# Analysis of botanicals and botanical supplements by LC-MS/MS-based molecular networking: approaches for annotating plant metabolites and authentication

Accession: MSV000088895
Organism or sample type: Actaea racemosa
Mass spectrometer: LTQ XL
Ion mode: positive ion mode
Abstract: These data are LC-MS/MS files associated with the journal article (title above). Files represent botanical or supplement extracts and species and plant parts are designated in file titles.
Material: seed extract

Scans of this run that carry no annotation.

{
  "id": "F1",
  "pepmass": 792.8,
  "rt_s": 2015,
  "peaks": [[773.4, 4], [772.5, 3], [734.6, 27], [732.7, 10], [724.6, 100], [676.7, 45], [674.6, 48], [666.6, 36], [664.6, 14], [616.9, 3], [608.8, 7], [606.7, 7], [560.9, 5], [558.8, 7], [550.9, 5], [548.8, 5]]
}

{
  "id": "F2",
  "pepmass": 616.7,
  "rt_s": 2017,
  "peaks": [[558.8, 24], [557.0, 6], [548.7, 100], [500.9, 87], [498.7, 53], [490.7, 79], [488.9, 26], [432.9, 5], [384.8, 10], [382.9, 23], [380.8, 5], [374.8, 5], [373.0, 5]]
}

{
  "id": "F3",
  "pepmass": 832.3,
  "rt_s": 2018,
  "peaks": [[817.4, 100], [814.0, 69], [813.4, 60], [812.6, 97], [794.3, 31], [791.4, 30], [786.1, 38], [772.1, 93], [763.8, 57], [751.4, 45], [737.9, 66], [731.9, 27], [716.6, 57], [664.6, 46], [663.0, 35], [648.1, 45], [621.6, 47], [602.9, 50], [575.9, 44], [547.5, 32], [520.8, 24], [487.5, 25]]
}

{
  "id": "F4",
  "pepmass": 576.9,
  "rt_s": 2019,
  "peaks": [[576.5, 46], [570.6, 12], [558.3, 5], [554.7, 5], [541.7, 9], [531.5, 6], [518.8, 10], [508.9, 100], [460.9, 13], [459.1, 5], [450.8, 26], [449.0, 5], [447.5, 5], [440.8, 16], [402.7, 5], [399.5, 6], [388.7, 10], [383.0, 7], [380.9, 6], [349.3, 13], [216.8, 6], [195.3, 4]]
}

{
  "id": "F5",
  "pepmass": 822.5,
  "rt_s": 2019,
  "peaks": [[803.4, 9], [802.7, 3], [779.0, 3], [764.8, 5], [754.7, 9], [706.8, 9], [696.9, 6], [681.3, 4], [680.3, 56], [679.7, 84], [623.8, 4], [539.7, 21], [538.7, 100]]
}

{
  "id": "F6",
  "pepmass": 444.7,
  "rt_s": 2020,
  "peaks": [[386.8, 15], [386.2, 15], [385.2, 30], [376.9, 100], [328.9, 3], [327.0, 24], [325.0, 8], [318.9, 6], [316.8, 6], [210.8, 8], [208.9, 28], [206.9, 10]]
}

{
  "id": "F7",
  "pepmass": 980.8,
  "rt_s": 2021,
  "peaks": [[957.8, 15], [951.9, 12], [938.5, 8], [907.5, 20], [890.9, 8], [866.8, 10], [864.6, 21], [862.8, 8], [838.9, 9], [838.0, 10], [802.8, 16], [796.6, 50], [794.7, 82], [792.7, 9], [786.7, 100], [784.7, 58], [746.7, 12], [745.9, 19], [726.6, 8], [605.9, 12], [604.7, 14], [535.1, 8]]
}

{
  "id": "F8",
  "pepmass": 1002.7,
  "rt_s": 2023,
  "peaks": [[994.2, 43], [987.2, 43], [983.5, 25], [963.9, 45], [947.1, 57], [943.6, 47], [903.1, 100], [901.8, 28], [890.3, 53], [889.3, 50], [888.2, 38], [855.9, 34], [822.1, 43], [809.1, 42], [808.3, 80], [798.6, 41], [794.1, 43], [782.9, 24], [776.7, 24], [767.8, 43], [759.7, 26], [627.1, 61]]
}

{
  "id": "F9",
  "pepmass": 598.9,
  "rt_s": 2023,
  "peaks": [[598.7, 100], [588.2, 38], [577.1, 30], [553.5, 7], [541.1, 15], [540.5, 17], [531.2, 58], [510.4, 8], [505.4, 26], [485.7, 27], [483.4, 30], [481.1, 29], [473.1, 55], [471.9, 14], [450.0, 14], [441.0, 10], [430.7, 44], [415.4, 16], [377.4, 6], [319.3, 5], [307.2, 7], [296.6, 5]]
}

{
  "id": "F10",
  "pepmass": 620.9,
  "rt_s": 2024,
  "peaks": [[620.6, 15], [609.2, 3], [590.9, 5], [563.6, 4], [562.7, 13], [560.6, 8], [552.8, 100], [504.8, 34], [502.8, 97], [500.9, 19], [500.3, 8], [494.7, 61], [492.8, 46], [434.7, 3], [388.9, 4], [387.0, 9], [385.0, 19], [382.9, 4], [258.9, 7], [256.7, 3], [200.8, 3]]
}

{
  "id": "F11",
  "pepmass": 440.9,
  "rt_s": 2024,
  "peaks": [[382.8, 31], [380.8, 6], [372.8, 100], [324.8, 28], [323.0, 12], [314.8, 12], [312.7, 4], [209.0, 21], [206.8, 37]]
}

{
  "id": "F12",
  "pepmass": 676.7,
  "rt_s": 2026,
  "peaks": [[676.4, 4], [665.4, 7], [618.7, 11], [616.8, 8], [608.8, 100], [560.7, 63], [558.7, 54], [556.8, 7], [550.9, 49], [548.7, 23], [490.8, 3], [442.8, 7], [440.9, 4], [433.0, 4]]
}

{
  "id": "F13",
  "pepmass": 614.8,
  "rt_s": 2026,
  "peaks": [[556.8, 18], [546.8, 85], [498.7, 100], [496.9, 33], [488.9, 73], [486.7, 12], [430.9, 6], [382.9, 18], [380.9, 14], [372.8, 5], [255.0, 4]]
}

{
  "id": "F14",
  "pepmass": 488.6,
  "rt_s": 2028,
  "peaks": [[488.6, 13], [471.6, 9], [470.6, 4], [446.7, 7], [445.4, 7], [431.6, 5], [430.7, 38], [429.4, 23], [428.7, 9], [418.1, 10], [409.8, 6], [372.9, 100], [372.3, 35], [371.4, 21], [370.7, 42], [264.3, 6], [256.9, 52], [254.9, 38], [220.9, 4], [207.0, 6], [197.1, 11], [148.9, 4]]
}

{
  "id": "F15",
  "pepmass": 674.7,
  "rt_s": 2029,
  "peaks": [[616.7, 17], [614.8, 4], [606.7, 100], [558.8, 68], [556.8, 35], [548.7, 53], [546.7, 13], [500.8, 3], [490.8, 3], [489.0, 4], [442.8, 3], [440.8, 6], [430.8, 5]]
}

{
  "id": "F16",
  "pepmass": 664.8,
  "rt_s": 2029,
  "peaks": [[664.7, 43], [650.5, 8], [647.4, 6], [644.8, 6], [619.6, 4], [619.0, 9], [606.7, 22], [604.8, 6], [576.7, 13], [575.7, 3], [548.8, 100], [547.3, 6], [546.7, 54], [490.9, 6], [489.0, 8], [432.9, 7], [430.8, 21], [429.0, 8], [409.7, 4]]
}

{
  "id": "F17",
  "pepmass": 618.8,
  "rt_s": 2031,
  "peaks": [[560.8, 14], [558.8, 8], [550.8, 100], [502.8, 66], [500.8, 74], [498.7, 9], [492.8, 58], [490.8, 35], [433.0, 4], [387.0, 5], [384.9, 11], [383.0, 8], [374.9, 6]]
}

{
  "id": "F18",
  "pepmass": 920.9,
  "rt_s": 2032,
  "peaks": [[901.1, 7], [848.1, 4], [847.1, 100], [846.4, 13], [794.7, 20], [792.7, 5], [784.6, 29]]
}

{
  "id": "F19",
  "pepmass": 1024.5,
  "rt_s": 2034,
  "peaks": [[1004.5, 3], [1001.2, 10], [994.9, 7], [985.4, 5], [966.5, 7], [956.4, 100], [951.5, 4], [943.8, 4], [924.1, 5], [906.6, 3], [896.7, 13], [792.7, 25], [790.7, 15], [788.6, 8], [782.6, 27], [780.6, 18], [778.8, 6], [648.9, 6]]
}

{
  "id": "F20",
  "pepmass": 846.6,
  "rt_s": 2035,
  "peaks": [[846.9, 72], [829.1, 69], [827.4, 32], [826.0, 100], [823.3, 38], [816.8, 50], [791.1, 51], [788.9, 18], [788.3, 18], [778.6, 31], [773.7, 43], [770.4, 33], [734.5, 18], [731.9, 17], [730.8, 23], [728.8, 54], [720.7, 38], [679.0, 21], [677.3, 21], [618.5, 19], [613.4, 18], [562.5, 34]]
}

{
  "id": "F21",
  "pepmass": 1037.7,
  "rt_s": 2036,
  "peaks": [[1020.3, 3], [1003.5, 7], [979.8, 6], [944.5, 3], [887.5, 100], [886.8, 40], [784.7, 7], [783.0, 4], [736.9, 20], [698.8, 3]]
}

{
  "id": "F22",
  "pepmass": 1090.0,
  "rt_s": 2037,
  "peaks": [[1060.7, 12], [1059.7, 6], [1054.1, 6], [1035.2, 6], [1032.1, 8], [1031.2, 8], [1024.6, 6], [1002.1, 5], [987.4, 4], [981.3, 8], [980.4, 100], [979.8, 63], [973.6, 3], [886.3, 3], [844.7, 4], [788.8, 5]]
}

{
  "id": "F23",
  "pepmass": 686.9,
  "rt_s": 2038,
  "peaks": [[686.9, 8], [668.4, 4], [645.5, 4], [641.7, 8], [628.7, 13], [618.7, 100], [570.8, 30], [568.8, 36], [560.7, 49], [558.8, 30], [550.8, 5], [502.7, 6], [492.8, 4], [452.9, 9], [443.0, 8], [431.3, 3]]
}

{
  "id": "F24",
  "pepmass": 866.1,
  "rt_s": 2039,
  "peaks": [[865.8, 54], [851.2, 6], [846.7, 89], [832.4, 3], [724.9, 10], [724.0, 100], [583.4, 36], [582.6, 72]]
}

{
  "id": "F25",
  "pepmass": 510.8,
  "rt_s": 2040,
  "peaks": [[492.6, 6], [481.5, 3], [474.5, 4], [453.1, 11], [452.4, 4], [443.0, 100], [442.3, 8], [394.8, 66], [392.9, 68], [390.8, 4], [384.9, 81], [382.9, 35], [374.6, 5]]
}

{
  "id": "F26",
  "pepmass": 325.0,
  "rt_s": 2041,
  "peaks": [[256.9, 78], [208.9, 96], [206.8, 100], [199.0, 9], [196.8, 3]]
}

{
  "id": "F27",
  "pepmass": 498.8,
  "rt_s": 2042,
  "peaks": [[440.9, 10], [430.7, 70], [382.9, 100], [380.8, 41], [372.7, 36], [370.9, 7], [266.8, 8], [265.0, 8], [256.9, 7], [255.0, 5]]
}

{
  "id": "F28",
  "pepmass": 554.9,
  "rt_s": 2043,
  "peaks": [[554.7, 4], [525.5, 14], [513.9, 4], [496.8, 7], [495.5, 5], [487.0, 46], [481.1, 5], [473.3, 6], [439.1, 100], [438.5, 6], [436.7, 3], [428.8, 38], [313.3, 3], [206.8, 7], [205.3, 5]]
}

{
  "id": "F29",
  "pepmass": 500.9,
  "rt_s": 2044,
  "peaks": [[500.7, 9], [443.6, 6], [442.8, 13], [432.8, 96], [384.8, 100], [382.9, 98], [381.1, 6], [374.8, 45], [372.9, 21], [268.9, 4], [266.9, 11], [264.7, 4], [258.8, 3], [256.9, 8]]
}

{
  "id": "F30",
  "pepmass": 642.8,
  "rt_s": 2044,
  "peaks": [[643.0, 54], [629.0, 11], [625.9, 17], [625.0, 7], [624.2, 18], [612.9, 13], [611.6, 9], [606.5, 11], [604.7, 13], [586.0, 14], [584.9, 7], [582.6, 27], [574.8, 100], [574.2, 13], [527.8, 8], [526.9, 14], [514.8, 8], [506.9, 28], [411.0, 14], [403.0, 7], [391.0, 15], [334.6, 9]]
}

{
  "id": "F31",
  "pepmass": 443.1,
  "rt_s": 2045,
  "peaks": [[385.4, 21], [384.7, 24], [382.9, 9], [374.9, 100], [326.9, 16], [324.9, 24], [322.8, 3], [316.8, 13], [314.9, 7], [256.9, 4], [211.0, 4], [208.9, 27], [206.9, 26]]
}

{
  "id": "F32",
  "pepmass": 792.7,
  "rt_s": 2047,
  "peaks": [[773.7, 5], [772.9, 11], [750.5, 3], [734.7, 27], [732.7, 6], [724.7, 100], [676.8, 47], [674.7, 39], [672.7, 5], [666.7, 36], [664.7, 16], [608.7, 7], [606.6, 3], [558.7, 9], [550.8, 4], [548.7, 5]]
}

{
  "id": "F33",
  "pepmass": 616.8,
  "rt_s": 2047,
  "peaks": [[616.4, 4], [558.9, 18], [556.8, 5], [548.7, 100], [500.7, 93], [498.7, 58], [496.8, 6], [490.8, 67], [488.8, 26], [384.9, 11], [382.9, 15], [380.9, 9], [374.8, 4], [373.0, 3], [256.9, 3]]
}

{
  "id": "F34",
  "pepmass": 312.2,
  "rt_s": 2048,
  "peaks": [[312.1, 6], [294.4, 3], [254.7, 28], [253.1, 17], [226.2, 7], [196.9, 100], [191.8, 3]]
}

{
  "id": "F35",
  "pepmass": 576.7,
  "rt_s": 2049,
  "peaks": [[576.7, 21], [557.0, 5], [553.6, 6], [541.7, 4], [518.7, 16], [508.7, 100], [503.4, 4], [473.3, 3], [460.9, 18], [458.8, 9], [450.9, 41], [448.9, 5], [440.7, 22], [393.1, 12], [383.0, 5], [332.9, 3], [226.9, 6], [217.0, 6]]
}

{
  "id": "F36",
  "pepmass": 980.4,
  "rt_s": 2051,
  "peaks": [[962.3, 20], [941.0, 14], [936.7, 12], [934.5, 13], [930.0, 12], [906.2, 13], [905.2, 52], [890.1, 18], [866.3, 12], [846.6, 16], [838.4, 20], [806.6, 21], [804.7, 23], [796.7, 33], [794.7, 92], [792.5, 12], [786.8, 100], [784.6, 53], [745.9, 20], [736.8, 11], [604.7, 29], [582.6, 14]]
}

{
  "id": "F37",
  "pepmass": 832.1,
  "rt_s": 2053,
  "peaks": [[823.4, 22], [813.4, 46], [811.8, 100], [803.0, 53], [792.9, 25], [792.1, 100], [774.7, 29], [773.7, 63], [772.9, 39], [771.9, 63], [766.3, 39], [764.1, 43], [744.7, 16], [716.1, 43], [714.7, 24], [690.8, 31], [664.8, 17], [589.5, 18], [560.6, 15], [517.5, 37], [508.8, 21], [499.7, 26]]
}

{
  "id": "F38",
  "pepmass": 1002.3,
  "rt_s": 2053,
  "peaks": [[982.9, 20], [978.5, 28], [963.6, 14], [961.3, 20], [958.8, 17], [944.0, 47], [940.0, 17], [936.4, 14], [928.6, 27], [902.8, 15], [902.2, 50], [888.5, 100], [874.9, 14], [873.3, 16], [855.6, 19], [808.7, 87], [794.2, 24], [790.7, 17], [768.7, 14], [767.9, 65], [627.5, 21], [598.8, 17]]
}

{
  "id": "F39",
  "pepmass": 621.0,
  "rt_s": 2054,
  "peaks": [[620.6, 13], [603.5, 4], [592.5, 3], [585.8, 5], [577.5, 4], [562.9, 11], [560.8, 12], [557.9, 5], [552.8, 100], [535.7, 6], [504.9, 52], [502.8, 98], [500.8, 20], [494.7, 58], [492.8, 46], [448.5, 4], [386.9, 10], [384.8, 18], [382.7, 5], [266.8, 8]]
}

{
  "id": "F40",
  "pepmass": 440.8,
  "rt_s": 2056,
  "peaks": [[382.8, 21], [381.0, 6], [372.8, 100], [324.8, 26], [322.9, 16], [314.8, 14], [256.9, 4], [208.9, 20], [206.8, 39]]
}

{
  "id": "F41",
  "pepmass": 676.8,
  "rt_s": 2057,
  "peaks": [[665.4, 11], [618.7, 7], [616.7, 4], [608.8, 100], [560.7, 57], [558.8, 53], [556.8, 5], [550.8, 44], [548.7, 15], [492.8, 4], [442.8, 7], [440.8, 8], [433.0, 3]]
}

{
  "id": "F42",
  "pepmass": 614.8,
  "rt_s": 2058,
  "peaks": [[556.8, 15], [546.7, 87], [498.8, 100], [496.8, 28], [488.7, 82], [486.9, 11], [382.8, 17], [380.9, 10], [372.9, 6], [255.0, 4]]
}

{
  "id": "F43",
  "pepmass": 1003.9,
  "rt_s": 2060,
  "peaks": [[986.9, 13], [984.9, 11], [974.9, 17], [970.1, 37], [963.6, 12], [960.0, 17], [946.6, 12], [935.2, 23], [929.6, 9], [918.0, 9], [903.1, 100], [855.7, 37], [830.1, 22], [820.0, 35], [809.3, 73], [792.7, 15], [782.9, 12], [778.6, 9], [769.0, 20], [767.9, 26], [761.8, 10], [719.8, 10]]
}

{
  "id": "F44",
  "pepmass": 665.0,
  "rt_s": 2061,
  "peaks": [[664.7, 18], [654.6, 8], [647.4, 3], [644.6, 5], [606.8, 33], [605.5, 5], [604.5, 4], [583.6, 3], [549.3, 5], [548.7, 100], [546.8, 49], [545.5, 3], [544.9, 5], [490.6, 4], [432.8, 5], [430.9, 15], [429.2, 4], [428.5, 6], [337.6, 3]]
}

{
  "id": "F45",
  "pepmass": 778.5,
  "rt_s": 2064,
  "peaks": [[778.8, 14], [758.4, 5], [720.7, 43], [710.5, 6], [662.8, 100], [660.6, 17], [648.8, 4], [636.9, 6], [635.8, 7], [604.7, 6], [546.8, 15], [544.8, 9], [495.1, 5], [494.5, 15], [430.8, 3]]
}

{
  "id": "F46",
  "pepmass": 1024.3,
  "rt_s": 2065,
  "peaks": [[1004.4, 9], [995.1, 6], [994.2, 14], [985.5, 4], [978.5, 7], [966.8, 11], [961.6, 7], [956.5, 100], [923.9, 6], [898.3, 3], [896.8, 6], [876.2, 11], [838.7, 4], [827.9, 4], [792.8, 17], [792.1, 6], [790.7, 27], [788.7, 6], [782.7, 34], [780.6, 33], [778.7, 3]]
}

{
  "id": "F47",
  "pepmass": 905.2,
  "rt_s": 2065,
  "peaks": [[885.3, 6], [866.6, 4], [865.8, 10], [847.0, 4], [837.0, 5], [832.2, 100], [831.5, 9], [806.0, 6], [805.2, 4], [788.5, 7], [786.9, 4], [778.7, 28], [776.9, 9]]
}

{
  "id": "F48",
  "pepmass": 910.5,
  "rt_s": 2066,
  "peaks": [[891.0, 16], [881.1, 12], [876.4, 4], [870.6, 7], [868.5, 3], [837.5, 8], [836.7, 6], [818.4, 6], [801.2, 3], [795.0, 5], [784.6, 44], [782.8, 21], [776.8, 5], [768.6, 85], [767.6, 99], [627.4, 100], [626.6, 97], [560.4, 5]]
}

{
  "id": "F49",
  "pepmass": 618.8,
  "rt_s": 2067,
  "peaks": [[560.7, 9], [558.6, 3], [550.8, 100], [502.8, 55], [500.9, 63], [498.7, 11], [492.8, 51], [490.8, 27], [384.9, 20], [383.0, 8], [256.9, 4]]
}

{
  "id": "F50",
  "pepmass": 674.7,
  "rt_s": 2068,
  "peaks": [[659.5, 3], [616.8, 16], [614.8, 5], [606.8, 100], [558.8, 81], [556.8, 31], [554.8, 4], [548.8, 47], [546.8, 14], [490.7, 6], [442.9, 6], [440.9, 9], [432.9, 6], [430.9, 3]]
}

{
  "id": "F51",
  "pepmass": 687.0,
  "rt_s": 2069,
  "peaks": [[686.7, 19], [668.9, 3], [668.3, 4], [657.4, 6], [643.0, 7], [641.1, 5], [628.7, 5], [626.9, 8], [618.8, 100], [570.8, 61], [568.8, 46], [560.7, 71], [558.8, 26], [550.8, 10], [502.7, 7], [500.9, 7], [452.8, 9], [443.1, 5], [394.9, 3], [336.8, 5]]
}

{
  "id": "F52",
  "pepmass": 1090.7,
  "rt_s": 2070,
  "peaks": [[1067.5, 4], [1060.2, 4], [1032.5, 21], [1031.6, 12], [1022.6, 57], [1021.9, 3], [1002.4, 6], [981.1, 60], [980.0, 100], [974.6, 12], [972.4, 9], [964.5, 43], [962.7, 7], [955.0, 4], [954.4, 4], [790.7, 6], [780.7, 17], [778.7, 4]]
}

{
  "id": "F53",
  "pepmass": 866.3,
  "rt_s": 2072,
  "peaks": [[847.5, 11], [846.7, 54], [724.8, 13], [724.0, 95], [583.8, 5], [582.8, 100]]
}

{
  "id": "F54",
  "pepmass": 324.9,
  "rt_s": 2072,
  "peaks": [[256.9, 87], [208.8, 100], [206.8, 92], [198.8, 7]]
}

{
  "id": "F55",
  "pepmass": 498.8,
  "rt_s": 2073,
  "peaks": [[440.9, 9], [430.7, 69], [382.8, 100], [380.8, 43], [372.8, 37], [371.0, 8], [266.9, 8], [264.9, 7], [256.9, 8]]
}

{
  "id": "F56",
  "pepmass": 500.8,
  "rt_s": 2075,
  "peaks": [[500.6, 3], [442.8, 11], [440.8, 4], [432.8, 100], [385.5, 3], [384.8, 84], [382.9, 89], [381.0, 11], [374.9, 51], [372.8, 22], [268.9, 4], [266.9, 7], [264.8, 5], [258.8, 7], [256.9, 9]]
}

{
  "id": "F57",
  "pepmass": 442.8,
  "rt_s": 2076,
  "peaks": [[385.2, 24], [382.9, 9], [374.8, 100], [326.9, 16], [324.9, 22], [316.9, 12], [314.7, 5], [210.9, 4], [208.9, 35], [206.9, 20]]
}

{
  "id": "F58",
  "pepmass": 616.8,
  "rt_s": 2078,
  "peaks": [[558.8, 16], [556.8, 6], [548.8, 100], [500.8, 67], [498.8, 49], [497.0, 4], [490.9, 69], [488.9, 23], [384.9, 6], [382.9, 16], [380.9, 3], [256.9, 4], [255.0, 3]]
}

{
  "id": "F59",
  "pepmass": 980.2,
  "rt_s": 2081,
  "peaks": [[960.2, 43], [924.4, 33], [922.8, 47], [921.8, 32], [919.1, 22], [906.9, 82], [906.1, 91], [905.1, 48], [880.4, 62], [866.2, 100], [860.1, 28], [838.3, 87], [831.8, 84], [812.9, 49], [808.5, 37], [797.0, 37], [794.7, 88], [786.7, 67], [784.6, 90], [778.7, 36], [746.0, 65], [604.8, 49]]
}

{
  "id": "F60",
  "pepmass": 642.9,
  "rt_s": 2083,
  "peaks": [[642.5, 26], [633.7, 9], [629.4, 9], [628.7, 56], [597.2, 9], [584.8, 8], [575.4, 33], [574.7, 100], [558.8, 20], [547.1, 39], [527.0, 28], [524.9, 26], [516.9, 37], [514.6, 32], [506.8, 23], [446.9, 8], [391.4, 19], [374.5, 12], [359.1, 21], [305.4, 8], [297.1, 13], [290.3, 8]]
}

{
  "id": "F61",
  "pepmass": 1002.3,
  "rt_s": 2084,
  "peaks": [[1002.0, 67], [978.7, 25], [973.1, 17], [972.0, 41], [963.6, 27], [928.7, 62], [903.1, 36], [902.4, 36], [888.5, 34], [874.1, 56], [859.8, 24], [855.4, 35], [808.8, 29], [807.8, 17], [768.2, 51], [760.9, 19], [758.1, 15], [703.3, 28], [672.1, 14], [627.1, 100], [513.3, 20], [375.8, 16]]
}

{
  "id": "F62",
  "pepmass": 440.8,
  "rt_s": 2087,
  "peaks": [[382.9, 22], [380.8, 4], [372.9, 100], [324.9, 23], [322.9, 16], [314.9, 13], [312.9, 3], [209.0, 18], [206.8, 36]]
}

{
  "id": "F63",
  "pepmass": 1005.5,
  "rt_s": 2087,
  "peaks": [[987.9, 100], [985.8, 80], [982.7, 72], [976.0, 68], [974.8, 68], [971.1, 40], [963.3, 72], [940.0, 79], [937.0, 31], [892.1, 62], [888.8, 94], [887.4, 59], [885.8, 44], [874.9, 36], [836.9, 51], [835.7, 36], [831.8, 57], [810.0, 65], [789.7, 68], [783.4, 100], [712.0, 88], [632.7, 42]]
}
